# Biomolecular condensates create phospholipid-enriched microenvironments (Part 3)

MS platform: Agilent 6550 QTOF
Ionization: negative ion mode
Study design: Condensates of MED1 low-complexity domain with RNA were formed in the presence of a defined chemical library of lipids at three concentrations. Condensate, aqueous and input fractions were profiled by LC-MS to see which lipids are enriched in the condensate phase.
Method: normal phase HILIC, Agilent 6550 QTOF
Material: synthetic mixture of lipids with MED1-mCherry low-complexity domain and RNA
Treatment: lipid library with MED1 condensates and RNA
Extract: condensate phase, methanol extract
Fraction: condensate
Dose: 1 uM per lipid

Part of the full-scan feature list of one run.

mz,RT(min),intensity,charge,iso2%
267.086,18.81,1.1e4,-,-
437.022,18.81,6.1e3,-,-
154.063,18.81,5.8e3,-,-
235.005,18.81,5.4e3,-,-
364.891,18.81,4.7e3,-,-
252.096,18.81,4.5e3,-,-
372.867,18.81,4.1e3,-,-
234.158,18.82,3.0e4,-,-
155.948,18.82,1.0e4,-,-
72.993,18.82,6.8e3,-,-
142.996,18.82,6.2e3,-,-
211.974,18.82,5.5e3,-,-
183.004,18.82,5.0e3,-,-
278.964,18.82,4.7e3,-,-
269.139,18.84,1.8e4,-,-
42.999,18.84,1.6e4,-,-
255.161,18.84,1.2e4,-,-
269.249,18.84,1.1e4,-,-
197.081,18.84,7.6e3,-,-
132.924,18.84,7.3e3,-,-
373.062,18.84,5.5e3,-,-
277.969,18.84,5.2e3,-,-
276.969,18.86,3.1e4,-,-
131.035,18.86,2.9e4,-,-
286.912,18.86,1.9e4,-,-
211.134,18.86,1.8e4,-,-
73.029,18.86,1.6e4,-,-
162.983,18.86,1.3e4,-,-
199.134,18.86,9.1e3,-,-
214.968,18.86,5.9e3,-,-
545.117,18.86,5.8e3,-,-
182.987,18.86,5.5e3,-,-
178.996,18.86,5.0e3,-,-
280.959,18.86,4.6e3,-,-
371.869,18.86,4.5e3,-,-
276.168,18.86,4.4e3,-,-
188.973,18.88,3.7e4,-,-
467.141,18.88,3.4e4,1,-
242.148,18.88,2.1e4,-,-
481.156,18.88,1.1e4,-,-
288.909,18.88,9.6e3,-,-
351.221,18.88,7.0e3,-,-
115.076,18.88,6.4e3,-,-
283.118,18.88,6.1e3,-,-
234.978,18.88,5.4e3,-,-
227.041,18.88,5.3e3,-,-
105.017,18.88,5.0e3,-,-
253.144,18.89,2.0e4,1,-
215.005,18.89,7.5e3,-,-
159.066,18.89,7.2e3,-,-
42.002,18.89,4.7e3,-,-
115.004,18.89,4.6e3,-,-
247.996,18.89,4.1e3,-,-
281.174,18.89,4.1e3,-,-
277.181,18.91,3.3e4,-,-
497.151,18.91,3.1e4,-,-
210.932,18.91,2.4e4,-,-
370.868,18.91,1.6e4,-,-
396.930,18.91,1.3e4,-,-
561.113,18.91,1.3e4,1,-
227.129,18.91,1.1e4,-,-
199.098,18.91,1.1e4,-,-
311.902,18.91,8.7e3,-,-
211.097,18.91,6.3e3,-,-
209.935,18.91,6.2e3,-,-
294.980,18.91,5.8e3,-,-
224.948,18.91,5.2e3,-,-
316.935,18.91,4.2e3,-,-
359.046,18.93,2.3e4,1,18
281.103,18.93,1.8e4,-,-
118.993,18.93,8.8e3,-,-
326.030,18.93,7.1e3,-,-
129.019,18.93,7.0e3,-,-
283.155,18.93,7.0e3,-,-
306.908,18.93,6.6e3,-,-
324.921,18.93,5.7e3,-,-
255.124,18.93,5.1e3,-,-
195.906,18.93,4.3e3,-,-
474.849,18.93,4.3e3,-,-
337.051,18.93,3.8e3,-,-
168.964,18.94,3.7e4,-,-
237.113,18.94,2.3e4,-,-
119.035,18.94,1.6e4,-,-
153.056,18.94,1.5e4,-,-
197.155,18.94,9.9e3,-,-
186.086,18.94,9.8e3,-,-
170.991,18.94,7.6e3,-,-
237.147,18.94,7.3e3,-,-
308.192,18.94,6.3e3,-,-
469.137,18.94,5.5e3,-,-
134.992,18.94,5.4e3,-,-
499.151,18.94,5.0e3,-,-
363.932,18.94,4.2e3,-,-
246.994,18.96,2.2e4,-,-
227.202,18.96,1.5e4,-,-
199.170,18.96,1.4e4,-,-
265.144,18.96,1.3e4,-,-
220.991,18.96,1.2e4,-,-
295.156,18.96,1.1e4,-,-
498.153,18.96,9.0e3,-,-
312.900,18.96,6.5e3,-,-
414.885,18.96,6.4e3,-,-
129.092,18.96,5.2e3,-,-
172.070,18.97,2.3e4,-,-
234.922,18.97,2.0e4,-,-
325.169,18.97,1.6e4,-,-
168.989,18.97,1.4e4,-,-
294.890,18.97,9.3e3,-,-
130.994,18.97,8.0e3,-,-
156.946,18.97,7.6e3,-,-
265.180,18.97,7.6e3,-,-
75.009,18.97,6.9e3,-,-
236.105,18.97,6.1e3,-,-
192.992,18.97,4.6e3,-,-
116.928,18.99,1.9e4,-,-
260.956,18.99,1.3e4,-,-
241.217,18.99,1.2e4,-,-
227.092,18.99,1.2e4,-,-
156.029,18.99,1.2e4,-,-
152.007,18.99,1.0e4,-,-
277.145,18.99,8.5e3,-,-
737.047,18.99,6.5e3,-,-
139.996,18.99,6.1e3,-,-
209.154,18.99,6.0e3,-,-
234.005,18.99,5.8e3,-,-
269.102,18.99,5.7e3,-,-
379.252,18.99,5.6e3,-,-
270.990,18.99,4.8e3,-,-
294.179,19.01,3.6e4,-,-
327.181,19.01,8.1e3,-,-
417.072,19.01,6.8e3,-,-
321.123,19.01,5.6e3,-,-
275.165,19.02,1.9e4,-,-
109.997,19.02,1.3e4,-,-
202.988,19.02,9.6e3,-,-
328.084,19.02,9.6e3,-,-
339.182,19.02,9.2e3,-,-
297.170,19.02,7.0e3,-,-
34.968,19.02,6.0e3,-,-
127.076,19.04,3.4e4,-,-
314.068,19.04,3.1e4,-,-
453.998,19.04,2.8e4,1,-
121.031,19.04,1.4e4,-,-
170.082,19.04,1.1e4,-,-
257.139,19.04,1.1e4,-,-
247.170,19.04,1.0e4,-,-
120.976,19.04,1.0e4,-,-
317.043,19.04,8.5e3,-,-
389.164,19.04,8.1e3,-,-
316.045,19.06,3.8e4,-,-
272.088,19.06,1.0e4,-,-
278.184,19.06,8.8e3,-,-
396.871,19.06,7.9e3,-,-
340.001,19.07,3.0e4,-,-
226.990,19.07,1.2e4,-,-
293.891,19.07,1.0e4,-,-
311.176,19.11,1.6e4,-,-
304.115,19.11,1.3e4,-,-
167.020,19.11,1.2e4,-,-
233.925,19.12,2.1e4,-,-
324.190,19.12,1.5e4,-,-
231.175,19.12,1.1e4,-,-
307.191,19.14,2.6e4,-,-
419.174,19.24,1.6e4,-,-
212.972,19.27,2.4e4,-,-
145.540,19.36,3.1e4,-,-
261.073,19.39,2.0e4,-,-
156.003,19.40,2.5e4,-,-
215.068,19.45,1.9e4,-,-
292.946,19.47,2.1e4,-,-
288.950,19.64,2.4e4,-,-
292.945,19.70,2.0e4,-,-
289.280,19.90,3.4e4,-,-
260.919,19.93,2.1e4,-,-
292.945,20.00,2.2e4,-,-
233.925,20.03,2.1e4,-,-
286.953,20.12,2.0e4,-,-
351.050,20.23,3.5e4,-,-
289.277,20.45,3.5e4,-,-
207.139,20.48,2.2e4,-,-
286.953,20.50,2.1e4,-,-
76.970,20.66,2.1e4,-,-
156.003,20.68,2.1e4,-,-
290.948,20.70,2.1e4,-,-
373.009,20.88,3.0e4,-,-
473.034,20.88,2.4e4,-,-
369.060,20.89,2.8e4,-,-
145.540,20.91,2.0e4,-,-
232.979,20.94,2.3e4,-,-
76.970,20.96,2.3e4,-,-
123.012,20.99,2.3e4,-,-
288.950,21.22,2.0e4,-,-
356.007,21.24,3.2e4,-,-
289.267,21.27,3.3e4,-,-
173.958,21.45,2.4e4,-,-
174.956,21.47,2.3e4,-,-
156.003,21.79,2.4e4,-,-
275.166,22.27,1.4e4,-,-
345.999,22.28,3.8e4,-,-
274.076,22.60,1.2e4,-,-
